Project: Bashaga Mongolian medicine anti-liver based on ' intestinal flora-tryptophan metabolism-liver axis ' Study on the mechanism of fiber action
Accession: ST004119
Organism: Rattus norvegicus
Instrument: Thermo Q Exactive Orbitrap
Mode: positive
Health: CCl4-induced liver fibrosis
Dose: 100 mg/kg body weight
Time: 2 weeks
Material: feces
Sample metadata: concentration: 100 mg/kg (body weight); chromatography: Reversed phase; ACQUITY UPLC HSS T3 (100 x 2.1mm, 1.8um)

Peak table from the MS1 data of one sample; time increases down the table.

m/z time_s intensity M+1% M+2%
114.0168 765 4.3e5 - -
467.3495 765 3.8e5 - -
449.3384 765 2.5e5 - -
429.3726 767 2.2e6 - -
397.3463 767 1.8e6 31 -
409.3464 767 1.3e6 - -
579.4587 767 1.2e6 - -
600.4147 767 3.7e5 - -
201.2503 767 2.6e5 - -
200.1605 767 2.3e5 - -
208.0206 767 2.1e5 - -
273.2574 769 3.2e5 - -
295.2629 771 2.2e6 - -
352.2842 771 2.1e6 27 -
263.2367 771 1.1e6 - -
425.3390 773 1.3e6 - -
414.3441 773 6.5e5 - -
